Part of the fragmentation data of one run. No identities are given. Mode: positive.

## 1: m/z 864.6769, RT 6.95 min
245.0806[57]
201.1263[25]
199.1835[25]
173.0940[25]
171.1138[26]
159.0927[46]
136.0770[70]
129.1038[100]
120.0818[74]
110.0729[54]

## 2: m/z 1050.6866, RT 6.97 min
470.2303[23]
357.1449[50]
319.2007[23]
246.1109[32]
244.0965[100]
235.1106[22]
229.0857[31]
199.1107[27]
129.1040[24]
120.0826[43]

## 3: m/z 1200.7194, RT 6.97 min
571.2790[18]
470.2299[32]
357.1796[29]
357.1451[66]
246.1114[26]
244.0958[100]
242.1538[17]
229.0857[31]
227.1056[16]
120.0820[37]

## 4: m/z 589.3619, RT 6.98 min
589.3607[100]
582.3145[12]
561.3719[14]
558.0382[15]
536.3335[12]
531.3604[28]
444.5324[13]
394.3946[12]
330.9860[12]
290.1115[11]

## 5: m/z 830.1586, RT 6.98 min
284.1267[16]
213.0894[21]
171.1142[21]
159.0932[67]
136.0768[38]
132.0818[16]
130.0664[20]
129.1037[100]
120.0820[74]
110.0724[18]

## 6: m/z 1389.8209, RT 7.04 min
470.2234[30]
358.1436[21]
357.1778[22]
357.1411[45]
246.1093[44]
244.0934[100]
229.0835[32]
191.1044[29]
136.0747[25]
120.0801[36]

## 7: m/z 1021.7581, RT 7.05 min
815.4283[25]
469.2511[25]
275.1727[31]
226.1542[25]
212.1364[24]
207.1135[24]
159.0903[51]
136.0748[66]
129.1023[100]
120.0803[99]

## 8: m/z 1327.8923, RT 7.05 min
934.8378[27]
454.2396[31]
284.1249[26]
266.1587[31]
229.1201[31]
189.1225[30]
136.0748[38]
129.1021[100]
120.0807[60]
110.0706[38]

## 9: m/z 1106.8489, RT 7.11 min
344.1452[31]
252.1320[30]
244.0928[37]
213.0854[33]
201.1215[30]
159.0908[45]
136.0754[58]
129.1016[100]
120.0804[49]
110.0715[32]

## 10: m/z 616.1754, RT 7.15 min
616.1750[100]
614.1780[7]
559.1631[10]
558.1639[16]
557.1616[46]
556.1755[3]
555.1652[6]
543.1495[3]
499.1508[3]
498.1496[4]

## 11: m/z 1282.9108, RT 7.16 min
684.8740[43]
277.1146[39]
244.0898[60]
229.0797[36]
216.0942[42]
159.0914[48]
143.1170[47]
136.0760[61]
129.1016[100]
120.0812[49]

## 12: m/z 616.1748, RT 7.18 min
616.1757[100]
614.1799[7]
559.1662[6]
558.1638[18]
557.1624[59]
555.1700[3]
543.1447[2]
499.1462[3]
498.1476[5]
226.1480[1]

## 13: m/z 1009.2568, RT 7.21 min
824.0079[19]
823.5010[25]
716.4432[27]
277.1152[17]
259.1071[44]
216.0979[31]
136.0753[31]
129.1018[65]
120.0799[100]
102.0537[19]

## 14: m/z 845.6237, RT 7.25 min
226.1174[26]
201.1214[26]
185.0917[35]
159.0912[81]
136.0754[96]
132.0816[32]
130.0630[30]
129.1015[100]
120.0798[83]
110.0703[40]

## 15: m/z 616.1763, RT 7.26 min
616.1756[100]
614.1778[7]
559.1660[3]
558.1652[15]
557.1626[43]
556.1716[1]
555.1681[3]
543.1433[1]
499.1526[1]
498.1484[4]

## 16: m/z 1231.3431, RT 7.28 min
1231.3389[31]
617.1751[23]
616.1718[100]
615.1668[83]
597.1559[15]
572.1810[13]
571.1723[30]
498.1456[15]
136.0749[13]
120.0810[27]

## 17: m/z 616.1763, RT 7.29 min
616.1763[100]
614.1798[6]
559.1680[4]
558.1660[16]
557.1636[54]
556.1676[2]
555.1655[3]
543.1445[1]
499.1525[2]
498.1502[5]

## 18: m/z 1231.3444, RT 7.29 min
1231.3427[40]
617.1767[28]
616.1735[61]
615.1688[100]
613.1804[16]
572.1797[14]
571.1752[22]
138.0550[11]
120.0799[10]
110.0716[14]

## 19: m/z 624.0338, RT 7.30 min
624.0332[2]
622.0296[100]
558.0158[4]
540.0045[12]
477.9882[5]
475.9931[3]
455.9863[3]
415.9718[2]
413.9767[2]
393.9704[3]

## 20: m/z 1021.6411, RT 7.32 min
794.4011[32]
616.1738[39]
315.1283[65]
284.1949[30]
242.1477[31]
223.0193[79]
136.0750[91]
129.1023[70]
122.0262[29]
120.0801[100]

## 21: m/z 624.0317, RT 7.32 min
624.0314[2]
622.0294[100]
558.0148[5]
541.0073[2]
540.0048[13]
477.9881[5]
475.9927[3]
455.9855[4]
413.9771[2]
393.9698[3]

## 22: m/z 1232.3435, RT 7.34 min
1232.3473[18]
617.1800[26]
616.1714[83]
615.1669[100]
614.1736[9]
571.1774[22]
136.0778[14]
129.1020[19]
120.0823[17]
110.0710[10]

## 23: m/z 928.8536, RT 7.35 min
616.1724[34]
315.1289[31]
244.0918[43]
211.1416[27]
201.1215[35]
183.1470[29]
159.0901[34]
136.0749[100]
129.1015[79]
120.0801[100]

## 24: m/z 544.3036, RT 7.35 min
486.2279[5]
485.2262[17]
409.8783[5]
341.1898[8]
331.2128[5]
187.1038[4]
163.1410[5]
163.1128[13]
162.1127[100]
129.1016[4]

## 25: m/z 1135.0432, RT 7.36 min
794.3920[55]
616.1737[100]
326.1710[61]
244.0919[81]
223.0204[72]
204.1328[61]
183.1481[66]
136.0764[80]
129.1005[75]
120.0806[88]

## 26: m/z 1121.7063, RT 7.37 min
907.4883[51]
794.4017[72]
454.2292[48]
326.1710[100]
315.1289[61]
314.1159[56]
204.1342[66]
183.1482[70]
136.0755[75]
120.0804[56]

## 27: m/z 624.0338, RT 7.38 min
624.0316[3]
622.0299[100]
558.0151[4]
540.0063[11]
477.9885[4]
475.9929[3]
455.9877[2]
413.9764[2]
393.9695[3]
331.9531[2]

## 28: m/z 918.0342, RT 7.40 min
907.4852[36]
794.4030[36]
326.1708[59]
315.1288[59]
244.0924[44]
204.1338[34]
183.1490[60]
136.0752[99]
129.1024[86]
120.0804[100]

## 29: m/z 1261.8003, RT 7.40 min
1091.6072[45]
907.4839[62]
794.4069[64]
741.3215[46]
454.2286[52]
326.1707[100]
314.1160[56]
204.1335[71]
136.0751[45]
120.0803[53]

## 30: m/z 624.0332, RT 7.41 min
624.0321[2]
622.0295[100]
558.0162[4]
540.0058[13]
477.9887[6]
475.9924[3]
455.9862[2]
415.9713[2]
413.9768[2]
393.9696[3]

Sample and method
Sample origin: Homo sapiens
Acquired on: maXis
Study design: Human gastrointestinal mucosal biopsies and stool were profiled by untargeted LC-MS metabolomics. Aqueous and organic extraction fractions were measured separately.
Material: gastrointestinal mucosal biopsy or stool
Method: aqueous extract, maXis
Study: Human dataset
Accession: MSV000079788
